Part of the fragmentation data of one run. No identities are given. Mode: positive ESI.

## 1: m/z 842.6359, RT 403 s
{"mass_to_charge": [184.0720, 772.5781, 784.5804, 787.5887, 788.5892, 842.6308],
 "rel": [15, 5, 100, 11, 26, 20]}

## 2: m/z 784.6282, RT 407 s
{"mass_to_charge": [86.0973, 124.9993, 184.0719, 184.8488, 184.8632, 184.9590, 185.0661, 185.1656, 496.3354, 773.5826, 774.5806, 782.0670],
 "rel": [2, 5, 100, 3, 2, 6, 5, 3, 3, 2, 5, 18]}

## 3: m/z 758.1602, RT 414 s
{"mass_to_charge": [184.0729, 744.5858, 756.1369],
 "rel": [100, 31, 3]}

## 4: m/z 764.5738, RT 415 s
{"mass_to_charge": [184.0724, 185.0753, 186.0767, 579.5312, 757.6182, 758.5652],
 "rel": [36, 8, 7, 19, 3, 100]}

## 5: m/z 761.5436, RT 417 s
{"mass_to_charge": [86.0973, 124.9992, 184.0720, 184.8490, 184.9594, 185.0746, 497.3387, 759.1453],
 "rel": [2, 6, 100, 2, 5, 34, 3, 16]}

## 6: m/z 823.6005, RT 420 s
{"mass_to_charge": [184.0723, 185.0753, 600.4999, 724.4931, 783.5566, 783.6295, 784.5790, 823.6033],
 "rel": [41, 4, 4, 5, 17, 100, 2, 96]}

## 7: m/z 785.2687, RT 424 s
{"mass_to_charge": [184.0723, 185.0748, 341.3028, 627.5302, 760.5783, 761.5842, 768.5774, 782.5599, 783.5652],
 "rel": [87, 7, 7, 78, 4, 3, 100, 4, 4]}

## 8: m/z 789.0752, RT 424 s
{"mass_to_charge": [124.9991, 184.0725, 185.0753, 186.0766, 786.5947],
 "rel": [3, 100, 20, 8, 18]}

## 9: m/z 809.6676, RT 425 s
{"mass_to_charge": [184.0726, 185.0749, 626.5157, 750.5061, 786.5925, 788.6011, 789.6039],
 "rel": [100, 3, 5, 7, 4, 33, 22]}

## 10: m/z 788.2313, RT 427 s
{"mass_to_charge": [124.9994, 184.0728, 185.0757, 186.0772, 604.5355, 745.5822, 786.0739],
 "rel": [3, 100, 28, 7, 4, 4, 5]}

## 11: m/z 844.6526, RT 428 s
{"mass_to_charge": [184.0726, 786.5974, 836.6130, 844.6454],
 "rel": [26, 100, 61, 23]}

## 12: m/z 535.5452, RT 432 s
{"mass_to_charge": [252.2670, 253.2706, 264.2675, 265.2707, 282.2774, 283.2810, 505.5145, 516.5115, 517.5148],
 "rel": [9, 5, 100, 66, 12, 8, 4, 5, 13]}

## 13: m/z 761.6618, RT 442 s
{"mass_to_charge": [184.0728, 185.0756, 186.0765, 759.6328],
 "rel": [100, 12, 3, 37]}

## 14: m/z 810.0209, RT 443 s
{"mass_to_charge": [184.0721, 361.2700, 387.2871, 389.3036, 390.2742, 392.2895, 418.3051, 510.2962, 637.5505, 720.5688, 759.6265, 761.5844, 761.6320, 778.5686],
 "rel": [82, 7, 26, 6, 3, 12, 4, 2, 24, 2, 4, 70, 52, 100]}

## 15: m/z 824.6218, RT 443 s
{"mass_to_charge": [184.0723, 387.2871, 637.5517, 761.5824, 761.6366, 778.5681, 809.6383, 810.5953, 824.6178],
 "rel": [45, 2, 3, 15, 9, 18, 16, 91, 100]}

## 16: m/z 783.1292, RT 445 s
{"mass_to_charge": [124.9980, 184.0717, 185.0748, 599.5488, 723.5408, 724.4963, 724.5412, 762.5930, 764.6295, 765.6384, 781.6101],
 "rel": [2, 100, 8, 4, 5, 3, 3, 6, 3, 5, 3]}

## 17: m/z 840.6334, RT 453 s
{"mass_to_charge": [184.0722, 185.0752, 186.0768, 782.5636, 837.9395, 838.6277, 840.6345],
 "rel": [13, 2, 1, 1, 1, 21, 100]}

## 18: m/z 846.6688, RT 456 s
{"mass_to_charge": [184.0718, 788.6104, 797.6187],
 "rel": [19, 100, 50]}

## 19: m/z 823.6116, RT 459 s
{"mass_to_charge": [184.0724, 185.0756, 635.5323, 759.5260, 760.5807, 788.6116, 799.6627, 810.5959, 818.5992],
 "rel": [48, 5, 3, 11, 9, 11, 100, 3, 58]}

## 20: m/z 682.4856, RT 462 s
{"mass_to_charge": [383.1353, 439.2014, 495.2618, 496.2666, 497.2710, 551.3243, 553.3322, 607.3870, 609.3958, 663.4484, 665.4547, 682.4811],
 "rel": [3, 10, 44, 3, 3, 34, 6, 40, 8, 100, 38, 4]}

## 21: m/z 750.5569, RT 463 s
{"mass_to_charge": [88.1117, 495.2614, 551.3280, 580.5334, 607.3879, 609.3923, 663.4480, 665.4561, 721.5023, 721.5851, 750.5524],
 "rel": [3, 5, 5, 13, 6, 3, 18, 15, 100, 9, 25]}

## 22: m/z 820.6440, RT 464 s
{"mass_to_charge": [184.0724, 762.5950, 773.6476],
 "rel": [33, 16, 100]}

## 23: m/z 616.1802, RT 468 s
{"mass_to_charge": [369.3458, 498.1457, 557.1586, 616.1733],
 "rel": [1, 1, 15, 100]}

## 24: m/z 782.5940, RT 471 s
{"mass_to_charge": [184.0726, 361.2727, 389.3029, 392.2905, 420.3221, 577.5109, 597.4819, 599.4976, 617.1742, 639.5682, 641.5828, 677.5695, 721.4758, 723.4885, 780.5698],
 "rel": [32, 3, 7, 3, 2, 2, 4, 6, 2, 6, 12, 4, 6, 9, 100]}

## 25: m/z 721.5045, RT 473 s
{"mass_to_charge": [59.0619, 149.0231, 167.0331, 184.0719, 185.0801, 191.0701, 209.0788, 279.1559, 279.1655, 369.3471, 370.3519, 391.2840, 436.3396, 436.3626, 478.3690, 478.3861, 580.5307, 686.5457, 721.4991],
 "rel": [22, 52, 16, 14, 2, 15, 16, 13, 3, 3, 6, 50, 18, 3, 3, 17, 34, 6, 100]}

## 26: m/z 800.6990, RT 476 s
{"mass_to_charge": [184.0727, 185.0749, 758.5643, 782.6517, 798.1011],
 "rel": [100, 11, 69, 3, 3]}

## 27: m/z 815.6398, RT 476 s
{"mass_to_charge": [184.0728, 185.0755, 186.0769, 797.6746, 800.6649, 813.0694],
 "rel": [100, 21, 6, 4, 44, 4]}

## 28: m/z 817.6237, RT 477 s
{"mass_to_charge": [184.0720, 185.0752, 186.0769, 759.5668, 815.6121, 815.6827],
 "rel": [23, 5, 3, 2, 7, 100]}

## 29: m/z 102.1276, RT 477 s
{"mass_to_charge": [58.0669, 60.0468, 60.0832, 102.1292],
 "rel": [2, 100, 34, 50]}

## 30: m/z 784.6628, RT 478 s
{"mass_to_charge": [184.0726, 264.2671, 313.2720, 551.5007, 586.5284, 586.5851, 604.5998, 607.5603, 622.6094, 725.4991, 748.6123, 766.6490, 784.6539],
 "rel": [63, 6, 9, 20, 4, 4, 11, 38, 3, 3, 100, 29, 14]}

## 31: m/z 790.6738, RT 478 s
{"mass_to_charge": [184.0733, 185.0754, 186.0767, 769.6517, 787.5908, 787.6630, 790.6634],
 "rel": [97, 5, 3, 4, 3, 100, 50]}

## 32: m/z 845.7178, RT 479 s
{"mass_to_charge": [184.0723, 652.5941, 776.5867, 787.5934, 787.6616, 813.6776, 832.6660, 835.6594, 845.7083],
 "rel": [9, 16, 27, 3, 31, 22, 3, 100, 6]}

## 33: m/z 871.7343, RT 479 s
{"mass_to_charge": [184.0721, 652.5932, 776.5848, 787.5986, 787.6603, 811.6450, 813.6074, 813.6764, 835.6576, 845.6417, 845.7110, 871.7288],
 "rel": [35, 11, 20, 8, 72, 2, 5, 100, 83, 10, 11, 13]}

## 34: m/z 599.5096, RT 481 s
{"mass_to_charge": [59.0630, 231.0982, 599.5084],
 "rel": [73, 14, 100]}

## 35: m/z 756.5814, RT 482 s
{"mass_to_charge": [184.0723, 231.0992, 322.3474, 335.3295, 337.2724, 339.2866, 365.3029, 367.3188, 369.3524, 392.2882, 420.3218, 460.2802, 551.4974, 573.4800, 577.5153, 597.5593, 599.4427, 599.5124, 615.5703, 738.5790, 754.1346, 756.5806],
 "rel": [9, 1, 1, 1, 24, 1, 1, 1, 1, 1, 14, 2, 1, 1, 1, 1, 10, 18, 8, 1, 1, 100]}

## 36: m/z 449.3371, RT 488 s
{"mass_to_charge": [59.0623, 149.0229, 167.0337, 191.0712, 209.0815, 279.1574, 391.2816],
 "rel": [11, 100, 12, 3, 3, 5, 8]}

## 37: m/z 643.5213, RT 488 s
{"mass_to_charge": [149.0224, 167.0325, 191.0704, 209.0800, 279.1534, 391.2807, 391.3054, 449.3290, 478.3820, 643.5247],
 "rel": [82, 15, 9, 11, 6, 21, 6, 3, 7, 100]}

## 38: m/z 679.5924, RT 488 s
{"mass_to_charge": [59.0628, 149.0236, 167.0333, 191.0692, 209.0793, 262.2582, 279.1541, 391.2816, 603.5968, 643.5239, 643.5910, 648.6377, 666.6006, 679.5899],
 "rel": [11, 12, 5, 3, 6, 3, 6, 10, 2, 100, 6, 2, 11, 6]}

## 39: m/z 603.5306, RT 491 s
{"mass_to_charge": [149.0594, 163.1117, 167.0697, 205.1226, 219.1758, 419.3500, 475.4113, 531.4736, 548.5009, 603.5312],
 "rel": [17, 5, 6, 3, 3, 80, 100, 9, 59, 41]}

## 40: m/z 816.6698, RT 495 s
{"mass_to_charge": [184.0721, 185.0748, 186.0765, 264.2676, 391.2817, 517.3839, 576.5296, 589.4561, 589.5272, 600.6014, 618.6125, 628.5983, 646.6071, 758.5643, 780.6656, 798.6306, 809.6440, 814.0540, 816.6688],
 "rel": [21, 2, 1, 1, 1, 1, 2, 1, 1, 1, 2, 2, 1, 2, 5, 15, 1, 1, 100]}

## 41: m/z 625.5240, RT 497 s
{"mass_to_charge": [59.0632, 149.0219, 167.0314, 209.0801, 264.2675, 279.1601, 301.1359, 391.2829, 413.2637, 419.3442, 436.3367, 436.3524, 475.4069, 475.4452, 535.5274, 553.2633, 553.4583, 625.5255],
 "rel": [8, 5, 3, 5, 2, 4, 3, 15, 36, 3, 12, 2, 12, 3, 3, 5, 100, 10]}

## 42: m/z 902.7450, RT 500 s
{"mass_to_charge": [184.0719, 573.4825, 575.4985, 587.4627, 611.4678, 613.4736, 715.5964, 801.6749, 823.6626, 827.6890, 839.5872, 849.6896, 850.6619, 867.6979, 898.6600],
 "rel": [7, 5, 3, 3, 3, 3, 4, 2, 4, 11, 14, 3, 100, 10, 89]}

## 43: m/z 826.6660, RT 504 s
{"mass_to_charge": [184.0721, 185.0753, 333.1998, 369.3491, 370.3562, 391.2813, 436.3393, 579.5318, 581.5347, 590.5837, 661.5507, 696.5891, 701.5405, 737.5538, 737.6117, 767.5988, 809.6320, 826.6624],
 "rel": [20, 1, 1, 9, 1, 1, 1, 1, 2, 2, 2, 6, 16, 1, 12, 2, 1, 100]}

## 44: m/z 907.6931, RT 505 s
{"mass_to_charge": [184.0724, 369.3485, 696.5870, 701.5452, 737.6131, 767.5976, 826.6630, 907.6926],
 "rel": [10, 3, 2, 8, 6, 2, 100, 64]}

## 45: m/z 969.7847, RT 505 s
{"mass_to_charge": [59.0626, 701.5462, 737.6146, 826.6630, 907.6937, 969.7785],
 "rel": [3, 4, 3, 49, 100, 76]}

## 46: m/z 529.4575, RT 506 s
{"mass_to_charge": [57.0707, 149.0216, 165.0523, 177.0420, 177.0662, 195.0159, 195.0506, 209.0276, 209.0746, 219.0563, 221.1146, 235.1691, 237.0591, 237.0699, 237.1003, 251.0430, 259.1632, 279.0897, 279.1126, 417.3337, 478.3854, 529.4543],
 "rel": [11, 74, 38, 30, 12, 45, 47, 14, 14, 50, 38, 14, 11, 13, 25, 22, 46, 95, 20, 14, 100, 51]}

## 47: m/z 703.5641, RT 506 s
{"mass_to_charge": [147.0413, 149.0222, 165.0533, 184.0717, 195.0154, 219.0542, 221.1181, 250.2502, 259.1695, 262.2519, 279.0956, 279.1452, 280.2567, 335.2178, 369.3512, 478.3885, 492.3972, 529.4612, 616.5966, 634.5031, 634.6096, 703.5591],
 "rel": [2, 2, 5, 15, 2, 6, 5, 3, 5, 19, 9, 3, 2, 6, 7, 13, 3, 15, 36, 2, 8, 100]}

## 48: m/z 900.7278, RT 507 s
{"mass_to_charge": [573.4841, 603.4575, 627.4584, 629.4731, 652.5952, 703.5560, 776.5865, 835.5906, 835.6640, 883.6912],
 "rel": [5, 4, 2, 6, 9, 7, 17, 3, 100, 2]}

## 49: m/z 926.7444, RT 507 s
{"mass_to_charge": [184.0721, 293.2097, 573.4838, 575.4955, 599.4992, 603.4589, 605.4708, 611.4629, 627.4577, 629.4731, 631.4904, 652.5942, 703.5640, 776.5874, 835.6651, 841.6005, 865.6810, 883.6943, 891.7007, 900.7025, 909.7079, 926.7340],
 "rel": [3, 8, 13, 5, 11, 11, 4, 2, 12, 40, 6, 7, 6, 15, 97, 3, 4, 5, 7, 100, 7, 87]}

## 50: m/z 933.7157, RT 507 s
{"mass_to_charge": [293.2100, 573.4839, 575.5012, 599.4993, 603.4584, 627.4565, 629.4727, 631.4888, 652.5956, 776.5856, 835.6634, 891.7015, 898.6953, 900.6946, 909.7112, 926.7319, 933.7097],
 "rel": [1, 2, 1, 4, 2, 2, 11, 2, 1, 2, 14, 3, 1, 15, 2, 32, 100]}

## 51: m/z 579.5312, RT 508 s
{"mass_to_charge": [149.0221, 279.1596, 301.1344, 391.2821, 413.2636, 436.3390, 550.6249, 579.5345],
 "rel": [10, 4, 4, 8, 40, 11, 100, 10]}

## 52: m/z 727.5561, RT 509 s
{"mass_to_charge": [147.1145, 161.1313, 243.2080, 257.2246, 264.2667, 277.2129, 282.2787, 287.2698, 295.2258, 369.3493, 413.2646, 550.6232, 579.5309, 586.5848, 604.5980, 622.6101, 663.5616, 698.6016, 727.5575],
 "rel": [2, 4, 3, 3, 17, 3, 3, 2, 6, 100, 2, 12, 18, 5, 64, 14, 9, 36, 27]}

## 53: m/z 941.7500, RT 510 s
{"mass_to_charge": [59.0621, 531.4003, 575.4982, 599.4976, 601.5155, 604.5959, 611.4612, 613.4790, 629.4670, 630.4770, 631.4832, 727.5613, 852.6765, 875.7030, 893.7148, 911.7104, 928.6451, 928.7504, 941.7416],
 "rel": [2, 2, 2, 5, 5, 3, 5, 7, 2, 2, 4, 4, 54, 6, 17, 3, 8, 100, 45]}

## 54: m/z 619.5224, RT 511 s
{"mass_to_charge": [137.1108, 149.0988, 163.1110, 165.0883, 177.1310, 191.1056, 201.1586, 219.1364, 429.2377, 429.3610, 429.3744, 619.5165],
 "rel": [2, 2, 15, 63, 6, 11, 2, 7, 6, 9, 53, 100]}

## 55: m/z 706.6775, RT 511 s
{"mass_to_charge": [59.0626, 252.2685, 264.2679, 282.2766, 341.3048, 369.3506, 429.3637, 495.2645, 551.3303, 605.5515, 607.3813, 612.6098, 619.5287, 630.6159, 640.5763, 644.5919, 648.6249, 654.6388, 663.4533, 680.5925, 680.6635, 706.6746],
 "rel": [14, 4, 32, 6, 3, 3, 3, 3, 2, 13, 4, 13, 7, 100, 3, 34, 21, 9, 11, 7, 34, 31]}

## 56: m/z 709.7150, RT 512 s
{"mass_to_charge": [88.1114, 252.2696, 262.2500, 264.2680, 282.2788, 429.3810, 575.5009, 600.6140, 605.5433, 612.6068, 619.5071, 619.5276, 630.6129, 644.5902, 648.6283, 654.6314, 663.4441, 663.4781, 680.5956, 680.6581, 706.6803, 709.7080],
 "rel": [3, 3, 3, 19, 3, 3, 3, 5, 13, 9, 6, 5, 100, 34, 17, 11, 7, 5, 3, 24, 33, 4]}

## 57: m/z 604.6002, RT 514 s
{"mass_to_charge": [133.1047, 145.1052, 147.1189, 159.1182, 161.1291, 161.1435, 163.1500, 175.1597, 189.1636, 201.1623, 215.1803, 216.9801, 236.2393, 243.2176, 264.2531, 264.2700, 368.1682, 369.3483, 604.5931],
 "rel": [3, 3, 19, 4, 11, 2, 3, 5, 8, 4, 4, 5, 5, 4, 5, 8, 3, 100, 12]}

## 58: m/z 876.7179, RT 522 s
{"mass_to_charge": [184.0725, 549.4792, 577.4469, 618.6160, 630.6166, 631.4919, 670.6086, 701.5439, 727.5605, 727.6401, 780.5524, 821.6979, 852.6828],
 "rel": [25, 3, 2, 5, 4, 3, 4, 11, 10, 4, 6, 9, 100]}

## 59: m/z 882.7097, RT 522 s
{"mass_to_charge": [184.0728, 852.6780, 865.6860, 876.6815, 878.6963],
 "rel": [17, 12, 2, 14, 100]}

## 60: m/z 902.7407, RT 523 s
{"mass_to_charge": [184.0725, 293.2099, 575.4996, 603.4601, 605.4750, 629.4733, 631.4881, 815.7044, 852.6771, 865.6831, 867.6978, 876.6789, 878.6959, 882.6901, 885.7054, 902.7324],
 "rel": [8, 5, 15, 7, 15, 21, 8, 2, 10, 3, 2, 15, 100, 17, 9, 93]}

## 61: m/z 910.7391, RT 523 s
{"mass_to_charge": [184.0724, 293.2096, 575.5001, 595.4695, 597.4843, 599.4999, 603.4576, 605.4748, 629.4741, 631.4903, 815.6967, 852.6805, 865.6991, 867.7032, 875.7081, 876.6821, 878.6938, 882.6861, 885.7107, 902.7235],
 "rel": [5, 7, 20, 4, 3, 3, 8, 19, 28, 10, 2, 7, 2, 4, 46, 7, 63, 11, 7, 100]}

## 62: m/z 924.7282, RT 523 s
{"mass_to_charge": [575.4996, 595.4744, 597.4828, 599.4990, 603.4559, 605.4768, 629.4730, 631.4935, 852.6730, 857.6973, 875.7075, 876.6843, 878.6948, 882.6908, 885.7049, 902.7159, 910.7208],
 "rel": [10, 5, 4, 4, 4, 8, 13, 5, 4, 2, 51, 4, 30, 6, 3, 60, 100]}

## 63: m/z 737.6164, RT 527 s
{"mass_to_charge": [59.0628, 293.2094, 311.2241, 369.3497, 370.3522, 371.3566, 579.5315, 658.6104, 679.5615, 696.5917, 723.6071, 723.7357, 724.5200, 724.6179, 737.6141],
 "rel": [24, 2, 2, 41, 12, 3, 3, 5, 3, 5, 4, 2, 2, 75, 100]}

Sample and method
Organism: Homo sapiens
Study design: Human plasma lipidomics after dietary interventions: a saturated versus monounsaturated fat diet for 4 weeks, or overfeeding for 2 weeks. Runs are mostly individual plasma samples plus reference pooled samples.
Material: plasma
Dataset: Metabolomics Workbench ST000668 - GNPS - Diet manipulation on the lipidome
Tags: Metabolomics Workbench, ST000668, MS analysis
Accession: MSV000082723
